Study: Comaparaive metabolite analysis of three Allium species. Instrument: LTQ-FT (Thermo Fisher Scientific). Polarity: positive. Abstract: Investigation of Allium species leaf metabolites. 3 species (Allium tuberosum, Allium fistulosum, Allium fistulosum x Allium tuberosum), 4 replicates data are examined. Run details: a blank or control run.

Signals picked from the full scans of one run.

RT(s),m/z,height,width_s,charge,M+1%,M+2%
1478,1495.658,1.7e4,21,-,-,-
1478,306.993,8.5e3,32,-,-,-
1479,198.185,1.7e4,28,-,-,-
1479,389.111,1.5e4,40,-,-,-
1481,386.019,1.9e4,108,-,-,-
1483,427.031,1.1e4,21,-,-,-
1486,333.103,3.0e4,95,-,-,-
1488,811.434,2.2e4,40,-,-,-
1488,818.411,1.9e4,82,-,-,-
1488,359.058,1.2e4,31,-,-,-
1490,558.585,3.7e4,24,-,-,-
1495,182.985,1.9e4,45,-,-,-
1495,309.997,9.7e3,7,-,-,-
1497,223.015,2.0e4,75,-,-,-
1497,461.032,1.4e4,24,-,-,-
1498,1103.699,2.1e4,42,-,-,-
1498,406.923,1.7e4,37,-,-,-
1498,208.082,1.6e4,21,-,-,-
1498,378.018,6.4e3,17,-,-,-
1500,469.361,7.8e3,23,-,-,-
1502,379.038,5.1e4,84,-,-,-
1502,307.999,1.8e4,45,-,-,-
1502,1146.753,1.3e4,38,-,-,-
1504,190.071,2.2e4,31,-,-,-
1506,384.019,1.4e4,26,-,-,-
1507,142.097,4.8e4,18,-,-,-
1507,208.082,1.9e4,16,-,-,-
1509,552.062,1.6e4,38,-,-,-
1511,558.919,3.1e4,58,-,-,-
1514,387.014,2.5e4,24,-,-,-
1516,266.232,3.3e4,19,-,-,-
1516,1123.674,1.5e4,71,-,-,-
1516,316.092,1.4e4,42,-,-,-
1516,242.077,9.6e3,23,-,-,-
1520,236.114,8.2e3,12,-,-,-
1520,811.939,7.2e3,19,-,-,-
1521,302.020,4.5e4,40,-,-,-
1521,249.206,2.4e4,8,-,-,-
1521,389.111,1.9e4,26,-,-,-
1521,609.310,6.1e3,10,-,-,-
1523,142.097,4.7e4,28,-,-,-
1523,357.065,7.3e3,14,-,-,-
1526,282.101,4.8e4,132,-,-,-
1528,818.410,2.1e4,15,-,-,-
1528,282.103,7.2e3,17,-,-,-
1530,541.278,1.3e4,15,-,-,-
1530,810.846,1.1e4,35,-,-,-
1530,315.096,8.4e3,21,-,-,-
1532,223.064,2.5e4,72,-,-,-
1533,625.274,1.4e4,17,-,-,-
1535,242.074,1.9e4,51,-,-,-
1537,249.206,3.5e4,42,-,-,-
1537,419.190,2.5e4,29,-,-,-
1537,1118.756,8.5e3,15,-,-,-
1539,142.097,3.4e4,7,-,-,-
1539,381.017,7.9e3,15,-,-,-
1541,198.185,1.5e4,26,-,-,-
1544,182.985,1.2e4,45,-,-,-
1544,811.880,1.2e4,22,-,-,-
1546,142.097,4.4e4,13,-,-,-
1546,195.088,2.3e4,90,-,-,-
1548,266.232,4.7e4,29,-,-,-
1550,266.236,1.0e4,25,-,-,-
1552,681.587,1.5e4,11,-,-,-
1552,294.264,1.2e4,53,-,-,-
1552,242.077,1.0e4,60,-,-,-
1553,463.130,2.2e4,24,-,-,-
1553,610.302,1.1e4,29,-,-,-
1553,555.174,1.1e4,16,-,-,-
1553,316.096,8.7e3,18,-,-,-
1557,198.185,1.4e4,18,-,-,-
1557,625.275,1.2e4,25,-,-,-
1559,223.064,2.3e4,31,-,-,-
1561,818.411,1.8e4,33,-,-,-
1562,282.101,4.9e4,22,-,-,-
1562,308.000,1.4e4,29,-,-,-
1562,284.097,1.3e4,9,-,-,-
1568,628.194,3.1e4,138,-,-,-
1568,236.164,2.5e4,38,-,-,-
1568,224.185,1.9e4,49,-,-,-
1568,236.114,9.5e3,16,-,-,-
1570,227.983,3.0e4,49,-,-,-
1571,294.264,1.1e4,18,-,-,-
1573,578.310,1.9e4,66,-,-,-
1581,811.878,1.0e4,11,-,-,-
1583,142.097,4.7e4,51,-,-,-
1583,283.100,9.1e3,11,-,-,-
1586,608.070,1.0e4,24,-,-,-
1592,380.022,1.1e4,179,-,-,-
1592,555.174,1.0e4,18,-,-,-
1593,142.098,3.1e4,13,-,-,-
1593,308.000,1.5e4,33,-,-,-
1595,195.088,2.1e4,35,-,-,-
1597,811.881,9.4e3,20,-,-,-
1599,382.028,1.6e4,34,-,-,-
1599,480.156,1.3e4,84,-,-,-
1601,541.280,2.4e4,47,-,-,-
1601,381.017,1.6e4,50,-,-,-
1604,266.233,4.3e4,18,-,-,-
1606,207.159,2.5e4,19,-,-,-
1606,811.435,2.2e4,83,-,-,-
1608,818.410,2.6e4,14,2,71,-
1608,235.177,2.6e4,64,-,-,-
1609,242.074,2.1e4,65,-,-,-
1611,469.353,4.7e4,219,-,-,-
1611,578.310,2.4e4,50,-,-,-
1613,558.919,3.1e4,55,-,-,-
1613,347.085,1.8e4,63,-,-,-
1613,810.345,1.1e4,16,-,-,-
1615,236.184,3.3e4,10,-,-,-
1615,419.190,1.8e4,12,-,-,-
1615,315.080,6.6e3,12,-,-,-
1616,142.097,4.5e4,23,-,-,-
1616,274.006,1.5e4,17,-,-,-
1616,810.891,1.1e4,12,-,-,-
1618,294.263,1.6e4,11,-,-,-
1620,266.232,5.2e4,44,-,-,-
1620,142.098,3.3e4,7,-,-,-
1620,419.441,2.4e4,9,-,-,-
1620,559.253,1.6e4,59,-,-,-
1620,431.080,1.0e4,11,-,-,-
1622,1120.725,2.5e4,67,-,-,-
1622,1147.090,1.6e4,9,-,-,-
1622,610.303,1.4e4,83,-,-,-
1623,242.074,2.5e4,30,-,-,-
1623,1352.881,2.2e4,14,-,-,-
1627,249.206,3.1e4,21,-,-,-
1627,224.185,2.7e4,25,-,-,-
1627,195.088,2.2e4,11,-,-,-
1627,236.180,7.7e3,28,-,-,-
1630,274.007,1.0e4,11,-,-,-
1632,266.233,4.2e4,11,-,-,-
1632,198.185,1.4e4,60,-,-,-
1636,142.097,3.7e4,14,-,-,-
1636,199.988,1.5e4,48,-,-,-
1638,282.101,5.3e4,11,-,-,-
1638,243.071,2.5e4,93,-,-,-
1638,419.190,2.0e4,30,-,-,-
1638,382.028,1.7e4,55,-,-,-
1640,223.064,3.6e4,100,-,-,-
1640,578.812,1.1e4,18,-,-,-
1641,236.184,4.9e4,7,-,-,-
1641,249.206,2.7e4,30,-,-,-
1645,142.097,3.7e4,7,-,-,-
1645,811.879,1.2e4,16,-,-,-
1647,535.051,1.4e4,25,-,-,-
1648,266.233,3.4e4,12,-,-,-
1650,540.946,4.6e4,53,-,-,-
1650,227.983,2.9e4,58,-,-,-
1650,818.411,2.3e4,9,-,-,-
1650,470.356,1.4e4,16,-,-,-
1654,198.185,1.5e4,7,-,-,-
1655,612.288,1.4e4,32,-,-,-
1657,142.097,4.4e4,21,-,-,-
1664,1119.722,5.1e4,927,-,-,-
1666,266.232,4.7e4,37,-,-,-
1668,629.192,1.4e4,19,-,-,-
1668,378.042,8.0e3,7,-,-,-
1669,242.074,3.1e4,30,-,-,-
1669,1124.674,8.7e3,16,-,-,-
1671,812.417,2.6e4,60,-,-,-
1671,199.988,1.4e4,20,-,-,-
1671,555.174,7.0e3,9,-,-,-
1673,142.097,3.5e4,7,-,-,-
1673,243.071,2.8e4,34,-,-,-
1675,818.912,1.7e4,33,-,-,-
1677,264.090,2.5e4,56,-,-,-
1677,1495.677,1.8e4,12,-,-,-
1677,578.812,1.2e4,7,-,-,-
1678,382.028,1.8e4,14,-,-,-
1678,633.976,1.3e4,19,-,-,-
1682,242.074,3.0e4,12,-,-,-
1682,227.983,2.9e4,42,-,-,-
1684,610.294,2.5e4,21,-,-,-
1684,419.190,1.9e4,9,-,-,-
1684,470.356,1.7e4,45,-,-,-
1689,236.184,5.0e4,65,-,-,-
1689,243.071,3.2e4,16,-,-,-
1689,810.345,1.2e4,16,-,-,-
1689,536.049,9.6e3,12,-,-,-
1691,317.090,2.1e4,30,-,-,-
1691,382.028,1.9e4,19,-,-,-
1692,266.232,4.7e4,23,-,-,-
1692,142.098,3.8e4,14,-,-,-
1692,578.812,1.5e4,19,-,-,-
1694,198.185,1.7e4,33,-,-,-
1696,309.997,1.7e4,31,-,-,-
1696,379.031,8.0e3,10,-,-,-
1697,381.017,1.6e4,77,-,-,-
1699,638.605,1.2e4,23,-,-,-
1699,380.042,8.2e3,21,-,-,-
1701,480.156,1.7e4,72,-,-,-
1701,559.253,1.5e4,21,-,-,-
1701,242.077,1.5e4,9,-,-,-
1704,811.877,9.8e3,19,-,-,-
1704,811.449,7.6e3,11,-,-,-
1706,142.098,3.6e4,14,-,-,-
1706,249.206,3.1e4,114,-,-,-
1708,535.051,1.4e4,44,-,-,-
1710,818.912,1.9e4,24,-,-,-
